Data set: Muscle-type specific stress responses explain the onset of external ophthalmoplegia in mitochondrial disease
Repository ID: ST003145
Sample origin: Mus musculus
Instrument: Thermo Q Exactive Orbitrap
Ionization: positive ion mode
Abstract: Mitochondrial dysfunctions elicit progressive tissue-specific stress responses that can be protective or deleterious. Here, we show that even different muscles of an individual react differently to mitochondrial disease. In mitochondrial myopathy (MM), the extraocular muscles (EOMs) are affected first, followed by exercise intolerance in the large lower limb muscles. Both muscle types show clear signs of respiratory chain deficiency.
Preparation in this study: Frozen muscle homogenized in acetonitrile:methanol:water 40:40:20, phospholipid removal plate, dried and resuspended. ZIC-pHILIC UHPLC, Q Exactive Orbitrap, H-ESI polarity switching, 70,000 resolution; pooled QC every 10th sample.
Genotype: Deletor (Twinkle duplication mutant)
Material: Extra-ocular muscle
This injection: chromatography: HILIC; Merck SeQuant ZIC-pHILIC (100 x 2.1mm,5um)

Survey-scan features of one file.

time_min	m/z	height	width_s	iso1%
9.20	59.061	2.0e7	7	-
9.21	70.065	1.3e7	7	-
9.21	160.097	9.1e6	11	8
9.23	170.092	1.4e7	16	-
9.25	117.074	1.6e7	5	3
9.25	117.110	8.3e6	5	-
9.25	74.096	6.1e6	8	-
9.25	231.134	2.3e6	12	10
9.27	116.071	2.8e8	9	0
9.27	70.065	1.8e7	13	5
9.29	117.074	1.5e7	15	3
9.37	162.112	9.6e6	5	-
9.43	284.099	3.9e6	14	10
9.43	152.057	2.9e6	13	-
9.45	74.096	7.2e6	12	-
9.47	229.155	3.7e7	14	11
9.47	118.086	3.3e7	15	-
9.47	58.065	3.9e6	7	-
9.47	83.060	3.7e6	28	-
9.47	102.091	2.4e6	24	-
9.49	59.061	2.8e7	13	3
9.51	162.113	4.7e8	5	-
9.53	182.081	3.8e7	14	10
9.53	143.082	4.9e6	8	6
9.53	165.055	4.4e6	13	8
9.53	136.076	4.1e6	12	-
9.58	59.061	1.8e7	5	-
9.58	166.053	1.4e7	10	6
9.62	162.057	3.3e6	14	-
9.62	162.101	3.2e6	14	-
9.62	162.092	2.8e6	14	-
9.64	58.065	8.3e6	14	4
9.66	162.112	2.1e9	14	7
9.66	163.110	7.2e6	14	-
9.66	169.035	3.5e6	8	-
9.66	247.058	2.7e6	10	-
9.72	160.133	1.7e8	14	9
9.72	162.103	4.9e6	14	-
9.74	146.118	2.3e7	7	7
9.76	262.128	3.0e7	13	12
9.80	59.061	1.5e7	5	-
9.82	175.108	9.9e6	16	8
9.87	162.107	3.1e6	6	-
9.91	118.086	5.0e7	45	6
9.91	212.095	4.5e7	39	7
9.91	160.133	3.7e7	5	-
9.91	59.061	1.9e7	10	-
9.91	248.113	1.8e7	8	11
9.91	104.071	1.7e7	5	3
9.91	74.096	1.1e7	10	-
9.91	357.213	6.1e6	16	18
9.91	224.128	6.0e6	43	14
9.91	574.094	5.5e6	10	19
9.91	83.060	5.4e6	6	-
9.91	220.191	5.2e6	12	15
9.91	172.170	4.8e6	15	10
9.91	385.129	4.0e6	12	15
9.91	114.066	3.2e6	16	4
9.91	90.091	3.0e6	7	-
9.91	141.999	2.2e6	6	-
9.91	82.053	2.2e6	29	5
9.95	431.141	2.7e6	10	16
10.01	167.048	1.1e7	13	4
10.03	59.061	1.2e7	15	-
10.03	90.091	3.9e6	12	-
10.07	83.060	3.0e6	8	-
10.15	117.066	3.2e6	7	-
10.17	212.102	3.4e6	11	9
10.18	241.129	1.6e8	13	11
10.18	170.092	2.5e6	15	9
10.18	285.119	2.3e6	13	10
10.18	242.127	2.1e6	13	-
10.20	83.060	3.7e6	12	-
10.20	130.159	3.3e6	18	10
10.20	189.087	2.6e6	12	11
10.22	120.066	4.6e7	5	14
10.22	104.071	9.8e6	20	-
10.22	74.096	9.4e6	19	-
10.22	102.055	4.9e6	5	-
10.22	117.066	4.1e6	6	5
10.22	114.066	2.2e6	13	-
10.24	59.061	6.9e6	5	-
10.24	90.055	3.2e6	8	-
10.26	188.103	2.4e6	13	8
10.26	126.022	2.1e6	5	-
10.30	104.071	7.3e6	12	-
10.30	83.060	3.0e6	17	-
10.32	120.066	8.0e7	11	-
10.32	276.192	1.0e7	11	13
10.32	74.060	7.4e6	11	3
10.32	102.055	6.8e6	8	4
10.32	194.085	2.2e6	39	8
10.34	309.129	6.6e6	11	11
10.38	74.060	5.1e6	9	-
10.38	143.049	3.9e6	5	-
10.40	74.096	7.5e6	8	-
10.40	59.061	5.3e6	10	-
10.40	245.080	3.4e6	9	9
10.44	108.011	3.1e6	6	-
10.48	126.022	3.2e8	7	-
10.48	132.077	7.0e6	3	-
10.50	348.070	4.2e7	13	10
10.52	184.073	3.2e6	14	-
10.52	126.018	2.5e6	7	-
10.52	136.062	2.3e6	14	-
10.53	258.096	4.8e6	12	-
10.53	128.026	3.1e6	8	-
10.55	259.108	2.4e6	12	-
10.57	258.110	7.2e8	12	9
10.57	393.078	9.1e6	16	-
10.57	643.107	3.1e6	13	-
10.59	251.037	1.1e8	17	4
10.59	376.051	3.5e7	16	6
10.59	518.092	1.2e7	15	13
10.61	501.066	2.1e7	16	11
10.61	626.080	1.2e7	14	19
10.63	126.022	5.1e8	14	0
10.63	143.049	2.9e7	13	3
10.63	133.074	1.6e7	5	-
10.63	167.049	1.4e7	17	5
10.63	127.025	1.2e7	17	-
10.63	261.144	8.3e6	9	16
10.63	108.011	4.7e6	16	-
10.63	127.021	4.0e6	20	-
10.63	130.159	2.3e6	27	-
10.65	74.096	6.1e6	8	-
10.65	332.562	3.8e6	10	24
10.65	664.116	3.7e6	10	28
10.65	389.179	2.5e6	9	-
10.65	127.019	2.3e6	14	-
10.67	132.071	1.8e7	6	-
10.67	132.068	5.9e6	30	-
10.67	126.018	4.1e6	10	-
10.71	632.135	3.0e6	7	-
10.73	507.121	1.0e7	7	17
10.75	257.091	4.6e6	12	-
10.75	465.099	3.8e6	7	-
10.77	132.071	2.9e7	8	-
10.77	308.091	2.3e7	12	12
10.77	215.070	9.2e6	9	-
10.79	90.055	6.5e7	9	3
10.79	132.116	6.8e6	7	-
10.79	513.176	6.5e6	9	16
10.79	132.088	4.9e6	22	-
10.79	57.045	2.2e6	16	-
10.81	132.067	7.8e6	12	-
10.81	134.083	4.1e6	22	-
10.81	72.055	3.6e6	23	-
10.81	644.244	2.5e6	10	35
10.82	132.072	3.5e7	21	-
10.82	439.160	2.3e6	9	-
10.84	519.230	1.3e7	9	20
10.84	264.143	3.6e6	14	-
10.84	388.160	2.4e6	12	-
10.84	650.299	2.3e6	8	-
10.86	132.077	4.8e9	27	4
10.86	263.146	1.9e8	13	9
10.86	133.074	5.4e7	16	5
10.86	525.285	1.2e7	8	15
10.86	249.156	4.5e6	20	-
10.86	87.079	2.9e6	27	-
10.86	394.215	2.6e6	9	-
10.88	361.165	2.4e6	10	-
10.90	132.036	9.2e6	23	-
10.92	132.072	3.5e7	13	-
10.92	132.085	1.1e7	16	-
10.94	230.096	5.6e6	17	20
10.94	278.146	2.7e6	12	-
10.96	147.076	1.2e8	14	6
10.96	110.027	2.8e6	12	-
10.96	132.108	2.2e6	15	-
10.98	148.060	5.1e7	5	-
10.98	84.044	4.3e6	17	-
10.98	131.915	3.0e6	19	-
11.00	130.050	6.3e7	15	6
11.00	133.061	5.8e6	12	-
11.00	114.066	5.7e6	51	-
11.00	132.034	3.2e6	8	-
11.08	148.060	9.2e7	7	6
11.08	118.086	1.8e7	14	-
11.10	132.072	2.0e7	12	-
11.11	126.022	1.7e7	7	-
11.11	132.118	4.7e6	13	-
11.13	59.061	2.5e6	34	-
11.15	184.073	3.7e7	23	6
11.15	176.055	8.1e6	10	7
11.17	118.086	1.9e7	6	-
11.19	146.092	1.0e7	12	8
11.19	132.037	4.1e6	9	-
11.21	132.073	9.1e6	9	-
11.21	74.096	8.2e6	21	-
11.25	227.114	5.1e7	12	10
11.25	216.063	1.1e7	13	7
11.25	60.081	3.5e6	8	-
11.25	271.104	2.3e6	10	-
11.25	162.076	2.1e6	13	-
11.27	83.060	3.8e6	21	-
11.27	210.087	3.4e6	12	12
11.29	134.045	2.1e7	6	5
11.31	104.071	4.9e7	6	5
